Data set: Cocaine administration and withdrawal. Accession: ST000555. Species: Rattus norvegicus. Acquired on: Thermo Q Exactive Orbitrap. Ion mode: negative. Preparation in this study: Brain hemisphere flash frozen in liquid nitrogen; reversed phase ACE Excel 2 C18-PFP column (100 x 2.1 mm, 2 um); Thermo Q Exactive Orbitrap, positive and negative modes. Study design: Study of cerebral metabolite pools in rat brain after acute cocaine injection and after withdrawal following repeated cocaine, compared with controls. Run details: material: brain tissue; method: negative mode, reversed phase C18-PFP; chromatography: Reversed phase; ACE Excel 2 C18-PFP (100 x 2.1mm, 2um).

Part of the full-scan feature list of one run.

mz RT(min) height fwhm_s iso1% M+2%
972.9 2.69 5.5e3 4 78 -
571.2 2.70 1.2e4 2 36 -
471.3 2.71 1.0e4 2 34 -
522.1 2.71 7.3e3 2 37 -
570.7 2.71 6.7e3 3 - -
916.3 2.71 5.5e3 6 - -
944.0 2.71 5.0e3 2 - -
222.6 2.71 1.5e4 1 - -
916.7 2.71 8.6e3 3 43 -
468.2 2.71 6.9e3 2 - -
891.3 2.71 4.9e3 3 - -
814.9 2.72 3.2e4 2 44 -
439.3 2.72 6.5e3 5 - -
207.1 2.72 5.4e3 5 - -
917.2 2.72 5.3e3 6 - -
883.1 2.72 4.9e3 14 - -
588.0 2.73 1.4e4 2 47 19
837.2 2.73 1.3e4 2 60 -
815.8 2.73 7.8e3 3 - -
286.2 2.73 6.0e3 2 - -
828.9 2.73 5.2e3 3 74 -
610.2 2.73 5.1e3 4 48 -
859.3 2.73 5.0e3 5 - -
304.1 2.74 1.4e4 2 - -
326.2 2.74 5.0e3 3 - -
378.2 2.75 2.4e4 2 - -
242.2 2.75 1.6e4 2 - -
467.2 2.75 9.5e3 2 - -
380.1 2.75 1.5e4 2 20 8
920.9 2.75 1.1e4 3 58 -
845.2 2.75 1.1e4 3 - -
480.3 2.75 7.6e3 2 35 -
462.2 2.75 6.3e3 6 - -
823.2 2.76 3.2e4 2 52 -
780.6 2.76 1.6e4 4 23 -
800.2 2.76 1.6e4 4 - -
498.0 2.76 1.3e4 3 35 -
230.2 2.76 1.3e4 2 - -
847.2 2.76 6.7e3 3 - -
867.3 2.76 5.3e3 4 - -
372.3 2.76 5.3e3 3 - -
463.1 2.76 4.9e3 3 42 -
423.1 2.77 1.7e4 9 - -
520.1 2.77 1.0e4 4 - -
631.3 2.77 6.4e3 3 59 28
712.2 2.77 5.7e3 6 - -
969.3 2.78 1.7e4 2 37 -
444.1 2.78 1.5e4 7 - -
425.3 2.78 1.2e4 2 - -
782.9 2.78 5.1e3 3 - -
848.4 2.79 5.7e3 3 - -
370.1 2.79 5.3e3 2 - -
377.2 2.79 5.2e3 5 - -
305.1 2.79 1.1e4 2 - -
862.1 2.79 5.5e3 8 - -
911.3 2.79 4.9e3 3 73 -
410.2 2.80 2.1e4 2 27 -
265.1 2.81 1.7e4 2 - -
932.6 2.81 5.1e3 2 55 -
379.2 2.82 2.4e4 2 - -
263.2 2.82 1.0e4 2 - -
229.1 2.83 8.6e3 2 - -
750.0 2.83 2.0e4 2 - -
492.5 2.83 9.3e3 2 - -
761.0 2.83 8.9e3 2 - -
740.6 2.83 8.0e3 2 - -
522.1 2.84 1.5e4 4 23 -
515.3 2.84 8.5e3 3 35 -
953.0 2.85 6.3e3 4 73 -
206.1 2.86 3.0e4 2 17 -
162.1 2.86 5.9e3 1 - -
524.2 2.86 5.3e3 4 - -
699.1 2.86 1.8e4 3 35 -
282.0 2.86 1.1e4 4 - -
300.2 2.86 5.8e3 5 - -
544.2 2.86 5.5e3 3 - -
267.2 2.86 5.4e3 4 - -
898.0 2.87 2.2e4 2 - -
340.2 2.87 1.7e4 2 20 -
465.3 2.87 1.6e4 2 40 -
441.3 2.87 1.3e4 2 - -
350.2 2.87 9.3e3 2 - -
518.1 2.87 8.2e3 5 - -
439.1 2.87 8.2e3 3 - -
663.2 2.87 5.3e3 3 - -
352.2 2.87 5.0e3 4 - -
313.2 2.87 4.9e3 4 - -
843.0 2.88 2.2e4 3 52 -
750.9 2.88 1.9e4 3 38 14
840.0 2.88 1.6e4 3 - -
497.0 2.88 1.6e4 2 45 -
660.2 2.88 1.4e4 3 38 -
862.8 2.88 1.2e4 3 - -
861.0 2.88 1.1e4 2 - -
644.0 2.88 1.1e4 3 41 -
860.4 2.88 1.0e4 4 - -
658.0 2.88 1.0e4 3 - -
437.1 2.88 8.7e3 3 - -
476.3 2.88 8.1e3 3 - -
388.2 2.88 7.7e3 3 - -
718.8 2.88 7.6e3 3 - -
741.5 2.88 7.4e3 3 - -
880.8 2.88 7.3e3 3 - -
234.1 2.88 7.2e3 1 - -
664.1 2.88 6.9e3 3 - -
780.3 2.88 6.8e3 7 - -
343.4 2.88 6.5e3 2 - -
339.2 2.88 6.4e3 2 - -
855.0 2.88 6.4e3 2 - -
662.1 2.88 6.2e3 3 - -
855.9 2.88 6.1e3 2 - -
730.8 2.88 6.1e3 6 35 -
233.3 2.88 5.8e3 4 - -
485.1 2.88 5.4e3 3 - -
208.1 2.88 5.1e3 2 - -
298.2 2.88 5.1e3 3 - -
755.5 2.88 5.1e3 6 - -
622.1 2.88 3.3e4 3 47 27
181.1 2.88 3.1e4 2 - -
423.1 2.88 2.3e4 3 - -
183.2 2.88 1.4e4 3 - -
859.0 2.88 1.3e4 3 76 -
296.0 2.88 1.3e4 2 30 -
986.3 2.88 8.5e3 2 - -
240.2 2.88 8.2e3 3 - -
430.2 2.88 8.2e3 3 - -
519.1 2.88 7.5e3 3 - -
383.2 2.88 6.9e3 8 - -
865.1 2.88 6.8e3 4 - -
657.1 2.88 6.5e3 4 - -
637.4 2.88 6.5e3 3 - -
431.2 2.88 6.3e3 2 - -
928.5 2.88 6.3e3 3 - -
729.3 2.88 6.1e3 8 - -
974.5 2.88 5.9e3 3 - -
845.4 2.88 5.5e3 8 - -
787.1 2.88 5.3e3 10 - -
525.2 2.88 5.1e3 6 - -
598.1 2.88 5.0e3 4 - -
256.2 2.88 5.0e3 3 - -
891.9 2.88 4.9e3 3 - -
328.3 2.89 2.9e4 2 24 -
841.0 2.89 2.7e4 3 78 -
642.0 2.89 2.1e4 3 50 -
428.3 2.89 1.5e4 3 36 -
734.8 2.89 1.5e4 3 - -
838.9 2.89 1.5e4 3 - -
318.2 2.89 1.3e4 3 - -
243.9 2.89 1.3e4 2 - -
717.0 2.89 1.3e4 3 48 -
998.6 2.89 9.7e3 2 43 -
715.9 2.89 9.6e3 2 - -
964.4 2.89 9.5e3 2 - -
790.9 2.89 8.8e3 3 - -
636.2 2.89 8.6e3 3 - -
578.0 2.89 8.5e3 3 - -
694.2 2.89 7.7e3 2 - -
847.7 2.89 7.5e3 3 - -
652.1 2.89 6.5e3 4 - -
691.0 2.89 6.4e3 5 - -
342.3 2.89 6.3e3 3 - -
868.1 2.89 6.2e3 5 - -
856.8 2.89 6.2e3 3 81 -
261.2 2.89 5.8e3 3 - -
958.9 2.89 5.8e3 5 - -
634.2 2.89 5.7e3 2 - -
386.3 2.89 5.6e3 3 - -
727.7 2.89 5.6e3 5 - -
452.1 2.89 5.2e3 5 - -
562.3 2.89 5.1e3 2 - -
930.4 2.89 5.1e3 3 - -
878.5 2.89 5.0e3 5 - -
302.1 2.90 2.4e4 2 21 8
894.1 2.90 2.2e4 2 40 -
474.3 2.90 1.8e4 4 38 -
786.5 2.90 1.0e4 6 - -
479.3 2.90 8.5e3 2 - -
692.2 2.90 7.7e3 4 - -
258.1 2.90 6.8e3 2 - -
926.2 2.90 6.6e3 3 40 -
438.2 2.90 6.6e3 2 - -
319.1 2.90 6.5e3 3 - -
983.8 2.90 6.4e3 4 - -
540.2 2.90 6.4e3 4 - -
286.2 2.90 6.0e3 3 28 -
914.0 2.90 6.0e3 4 - -
521.1 2.90 6.0e3 2 - -
971.7 2.90 5.8e3 2 - -
945.5 2.90 5.7e3 6 56 -
639.3 2.90 5.6e3 4 - -
435.2 2.90 5.5e3 4 - -
447.1 2.90 5.5e3 4 - -
826.4 2.90 5.5e3 4 - -
943.2 2.90 5.4e3 9 - -
178.2 2.90 5.1e3 3 - -
916.0 2.90 5.0e3 3 71 -
97.0 2.90 4.9e3 3 - -
583.2 2.91 1.8e4 2 31 -
581.2 2.91 1.7e4 2 55 -
956.8 2.91 1.3e4 2 - -
803.8 2.91 1.2e4 3 - -
446.1 2.91 1.1e4 3 - -
802.0 2.91 1.0e4 2 - -
781.9 2.91 1.0e4 2 - -
758.1 2.91 9.9e3 3 - -
981.8 2.91 9.3e3 3 - -
573.3 2.91 6.8e3 3 - -
779.7 2.91 6.4e3 3 - -
945.1 2.91 6.2e3 6 51 -
688.7 2.91 6.1e3 3 - -
981.1 2.91 5.6e3 2 - -
560.2 2.91 5.5e3 3 - -
866.1 2.91 5.4e3 3 - -
635.1 2.91 5.2e3 3 - -
966.1 2.91 4.9e3 9 - -
559.1 2.91 8.4e3 4 - -
536.3 2.91 8.0e3 3 - -
932.6 2.91 7.3e3 4 56 -
921.2 2.91 6.6e3 3 - -
834.4 2.91 5.7e3 3 - -
586.2 2.91 5.1e3 5 - -
941.7 2.91 5.1e3 3 39 -
790.3 2.91 5.0e3 5 - -
270.1 2.92 1.9e4 5 - -
849.1 2.92 1.8e4 2 - -
371.2 2.92 1.7e4 4 - -
901.0 2.92 1.1e4 3 80 -
732.0 2.92 8.6e3 4 - -
897.3 2.92 6.7e3 2 - -
628.3 2.92 6.5e3 3 - -
731.4 2.93 1.2e4 2 - -
272.1 2.93 7.2e3 4 - -
795.7 2.93 5.2e3 2 - -
919.9 2.93 5.1e3 3 - -
911.0 2.94 9.5e3 4 48 -
630.1 2.94 5.7e3 3 - -
629.1 2.94 5.2e3 5 - -
988.9 2.94 5.0e3 4 - -
747.2 2.94 1.7e4 3 - -
460.0 2.94 6.7e3 4 - -
193.1 2.94 6.7e3 1 - -
827.3 2.94 5.3e3 2 - -
764.3 2.94 4.9e3 3 - -
889.1 2.95 1.8e4 2 20 -
458.0 2.95 1.1e4 4 - -
842.2 2.95 5.7e3 3 - -
888.7 2.96 2.0e4 2 18 21
602.0 2.96 1.3e4 3 37 -
559.4 2.96 9.3e3 1 - -
765.0 2.96 8.3e3 4 56 -
604.0 2.96 8.1e3 2 - -
384.0 2.96 8.0e3 3 - -
761.1 2.96 7.1e3 6 - -
769.1 2.96 6.8e3 4 - -
713.5 2.96 5.8e3 2 - -
789.0 2.96 5.6e3 6 - -
991.1 2.97 2.9e4 3 32 -
381.9 2.97 2.1e4 4 - -
767.0 2.97 8.7e3 3 40 -
442.2 2.97 5.7e3 2 - -
738.0 2.98 3.2e4 2 44 -
758.0 2.98 1.0e4 2 - -
760.2 2.98 9.3e3 3 - -
642.4 2.98 9.2e3 3 - -
893.1 2.98 6.0e3 3 61 -
796.2 2.98 5.6e3 6 - -
241.1 2.99 1.6e4 4 - -
271.1 2.99 1.4e4 2 - -
421.2 2.99 7.1e3 3 - -
574.0 2.99 6.9e3 3 - -
504.2 2.99 6.1e3 5 - -
377.2 3.00 3.0e4 2 14 4
770.4 3.00 2.8e4 2 41 -
287.2 3.00 1.9e4 2 - -
704.8 3.00 1.8e4 2 41 -
775.2 3.00 1.7e4 3 70 -
848.7 3.00 1.1e4 2 51 -
473.1 3.00 7.1e3 3 - -
242.2 3.00 6.4e3 6 - -
528.3 3.01 3.3e4 2 36 -
726.0 3.01 1.6e4 2 42 17
397.1 3.01 1.3e4 3 - -
759.2 3.01 9.6e3 3 - -
795.1 3.01 9.0e3 2 - -
903.9 3.01 8.3e3 2 25 -
903.2 3.01 7.4e3 2 - -
338.4 3.01 6.7e3 2 - -
870.9 3.01 6.5e3 4 - -
848.0 3.01 6.4e3 2 - -
669.0 3.01 5.6e3 2 - -
411.2 3.01 5.3e3 3 - -
350.1 3.02 2.7e4 2 24 14
846.9 3.02 7.0e3 1 - -
629.2 3.02 5.4e3 2 - -
465.1 3.02 1.4e4 2 28 -
253.2 3.02 1.4e4 2 - -
472.2 3.02 6.9e3 3 - -
372.3 3.02 5.8e3 4 - -
713.4 3.03 9.0e3 3 44 -
961.1 3.03 7.9e3 2 - -
620.2 3.03 6.1e3 3 - -
803.1 3.03 5.0e3 4 - -
888.5 3.04 5.5e3 3 - -
507.3 3.05 9.6e3 2 - -
374.2 3.05 7.1e3 3 - -
283.2 3.06 3.1e4 2 20 17
880.5 3.06 1.6e4 3 - -
373.1 3.06 1.6e4 3 - -
241.1 3.06 1.3e4 2 - -
395.1 3.06 6.9e3 3 - -
471.3 3.06 1.5e4 2 - -
879.9 3.06 1.3e4 3 45 -
224.0 3.06 8.1e3 2 - -
801.8 3.06 7.7e3 4 - -
640.0 3.06 6.4e3 3 57 -
349.0 3.07 8.8e3 2 - -
553.1 3.07 6.7e3 2 - -
530.3 3.07 6.1e3 3 - -
559.2 3.07 5.1e3 3 - -
992.2 3.08 6.1e3 4 - -
442.3 3.08 5.1e3 2 46 -
656.4 3.08 5.0e3 2 57 -
944.3 3.09 5.6e3 5 - -
739.3 3.10 4.9e3 2 64 -
328.0 3.10 1.2e4 4 - -
527.0 3.10 7.8e3 6 - -
879.4 3.10 7.0e3 3 - -
590.3 3.10 5.5e3 6 - -
618.2 3.10 5.2e3 2 - -
971.8 3.10 5.2e3 5 - -
225.2 3.11 2.1e4 3 - -
677.4 3.11 1.2e4 2 - -
791.9 3.11 8.6e3 2 - -
633.6 3.11 7.0e3 4 - -
845.6 3.11 6.0e3 3 - -
300.2 3.11 5.9e3 3 - -
627.1 3.11 5.2e3 9 - -
862.0 3.11 5.1e3 2 - -
998.7 3.12 3.3e4 3 48 -
996.8 3.12 2.2e4 2 - -
756.0 3.12 1.3e4 2 45 -
802.7 3.12 7.6e3 1 - -
803.6 3.12 7.3e3 3 - -
961.7 3.12 6.7e3 3 - -
633.1 3.12 6.3e3 2 54 -
994.1 3.12 5.7e3 4 - -
751.1 3.12 5.5e3 2 - -
863.6 3.12 5.5e3 3 - -
769.9 3.12 5.5e3 3 - -
613.2 3.12 5.1e3 4 - -
775.8 3.12 2.9e4 3 35 -
754.0 3.12 2.6e4 2 47 -
752.1 3.12 2.6e4 2 50 -
773.8 3.12 1.9e4 4 61 -
627.8 3.12 1.7e4 2 - -
629.0 3.12 1.6e4 2 - -
630.8 3.12 1.3e4 3 - -
229.1 3.12 1.3e4 5 - -
629.9 3.12 1.2e4 2 - -
771.9 3.12 1.1e4 3 - -
777.8 3.12 1.1e4 3 50 -
994.8 3.12 1.1e4 4 - -
789.8 3.12 1.0e4 2 54 -
632.0 3.12 8.9e3 3 - -
787.4 3.12 7.8e3 4 68 -
525.0 3.12 7.1e3 2 49 -
750.0 3.12 6.7e3 3 - -
424.2 3.12 6.3e3 3 - -
362.1 3.12 6.2e3 4 - -
797.9 3.12 5.2e3 2 - -
920.9 3.12 4.9e3 4 - -
794.9 3.13 1.4e4 3 54 29
793.9 3.13 1.1e4 4 - -
792.9 3.13 1.1e4 3 - -
846.0 3.13 7.4e3 4 - -
342.1 3.13 6.6e3 3 - -
490.4 3.13 6.3e3 4 - -
325.9 3.14 1.3e4 4 34 -
592.8 3.14 7.7e3 2 - -
959.7 3.14 5.6e3 2 - -
861.4 3.14 5.6e3 2 - -
550.2 3.15 5.1e3 2 - -
223.1 3.17 5.8e3 3 - -
605.1 3.18 1.0e4 2 45 -
337.2 3.18 5.1e3 2 - -
870.4 3.18 4.9e3 4 - -
431.3 3.19 7.7e3 2 - -
974.6 3.20 9.0e3 2 39 -
591.1 3.20 5.1e3 3 54 -
158.1 3.21 1.2e4 2 - -
885.4 3.21 5.5e3 3 - -
641.4 3.21 5.1e3 3 - -
285.2 3.22 1.1e4 2 - -
946.5 3.22 6.9e3 3 61 -
488.2 3.23 7.8e3 3 - -
988.1 3.23 6.4e3 3 71 -
867.3 3.23 7.6e3 3 - -
980.0 3.23 5.8e3 8 - -
965.2 3.24 5.1e3 3 46 -
403.2 3.25 5.3e3 2 33 -
